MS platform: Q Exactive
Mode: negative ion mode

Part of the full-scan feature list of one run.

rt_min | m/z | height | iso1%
1.47 | 626.275 | 1.7e5 | 26
1.47 | 534.303 | 8.0e4 | 28
1.47 | 282.281 | 6.1e4 | -
1.48 | 750.552 | 5.1e5 | 48
1.48 | 764.531 | 4.8e5 | 52
1.48 | 748.536 | 3.6e5 | 45
1.48 | 738.514 | 1.2e5 | 44
1.48 | 434.310 | 8.6e4 | 31
1.48 | 861.559 | 7.8e4 | 66
1.48 | 945.365 | 7.4e4 | 60
1.48 | 746.517 | 7.4e4 | -
1.48 | 714.513 | 7.0e4 | -
1.48 | 740.529 | 6.9e4 | 40
1.48 | 284.260 | 5.7e4 | 12
1.50 | 328.287 | 5.8e4 | 20
1.50 | 536.505 | 5.6e4 | 39
1.51 | 870.594 | 5.9e5 | 49
1.51 | 722.518 | 5.3e5 | 48
1.51 | 742.544 | 2.8e5 | 54
1.51 | 854.600 | 1.7e5 | 46
1.51 | 892.578 | 1.3e5 | 54
1.51 | 312.291 | 1.2e5 | -
1.51 | 826.566 | 1.2e5 | 49
1.51 | 716.529 | 1.1e5 | 41
1.51 | 699.501 | 6.5e4 | -
1.51 | 916.577 | 6.1e4 | -
1.51 | 852.585 | 6.0e4 | 56
1.51 | 841.552 | 5.2e4 | -
1.51 | 918.593 | 5.1e4 | 52
1.51 | 807.602 | 5.0e4 | -
1.51 | 697.297 | 4.8e4 | 41
1.53 | 842.564 | 5.9e5 | 50
1.53 | 844.578 | 2.7e5 | 46
1.53 | 828.582 | 1.8e5 | 52
1.53 | 894.594 | 1.2e5 | 53
1.53 | 896.609 | 1.0e5 | 54
1.53 | 856.615 | 9.5e4 | 57
1.53 | 890.562 | 8.2e4 | 44
1.53 | 834.592 | 6.1e4 | 49
1.55 | 311.169 | 1.3e5 | 19
1.55 | 265.149 | 7.6e4 | -
1.55 | 339.201 | 6.4e4 | 30
1.56 | 818.562 | 6.0e5 | 47
1.56 | 256.237 | 2.3e5 | 9
1.56 | 369.981 | 2.1e5 | 7
1.56 | 281.249 | 1.8e5 | -
1.56 | 325.185 | 1.6e5 | 18
1.56 | 866.564 | 1.5e5 | 48
1.56 | 840.549 | 1.1e5 | -
1.56 | 298.944 | 1.0e5 | -
1.56 | 806.562 | 9.9e4 | 56
1.56 | 806.598 | 9.4e4 | -
1.56 | 778.571 | 8.4e4 | -
1.56 | 832.577 | 8.3e4 | 48
1.56 | 91.178 | 6.5e4 | -
1.56 | 388.157 | 6.4e4 | -
1.56 | 313.079 | 6.0e4 | 19
1.56 | 698.563 | 5.2e4 | 39
1.58 | 447.136 | 1.7e5 | 19
1.58 | 790.532 | 9.4e4 | 46
1.58 | 816.546 | 8.0e4 | -
1.58 | 673.487 | 5.3e4 | 33
1.60 | 253.218 | 6.1e4 | 18
1.60 | 269.249 | 5.5e4 | -
1.61 | 241.218 | 8.1e4 | 17
1.61 | 223.029 | 5.1e4 | -
1.61 | 823.590 | 4.8e4 | -
1.63 | 528.274 | 1.3e5 | 31
1.63 | 239.060 | 1.0e5 | -
1.63 | 804.583 | 6.5e4 | -
1.66 | 761.554 | 7.2e4 | -
1.68 | 269.140 | 2.5e5 | 18
1.68 | 763.568 | 4.5e5 | 48
1.68 | 860.619 | 1.0e5 | 59
1.68 | 294.180 | 5.8e4 | -
1.70 | 616.475 | 6.0e4 | -
1.75 | 584.359 | 8.7e4 | -
1.78 | 290.106 | 5.4e4 | -
1.86 | 556.328 | 5.1e4 | -
1.91 | 744.559 | 1.8e5 | 41
1.91 | 205.160 | 1.0e5 | -
1.96 | 185.155 | 7.5e4 | -
1.98 | 166.055 | 3.5e5 | -
1.98 | 498.290 | 5.5e4 | 37
2.03 | 171.139 | 4.5e5 | 12
2.03 | 165.041 | 1.7e5 | -
2.09 | 289.102 | 3.0e5 | -
2.09 | 433.081 | 6.2e4 | -
2.11 | 143.108 | 6.4e5 | 9
2.11 | 465.107 | 4.6e5 | 16
2.13 | 464.110 | 1.1e5 | -
2.18 | 482.106 | 1.4e5 | -
2.18 | 437.112 | 5.7e4 | -
2.19 | 255.063 | 5.5e4 | 11
2.21 | 166.055 | 4.0e5 | -
2.21 | 480.105 | 2.2e5 | -
2.21 | 228.161 | 7.0e4 | -
2.23 | 452.110 | 6.8e4 | -
2.23 | 454.111 | 6.1e4 | -
2.24 | 130.096 | 5.0e4 | -
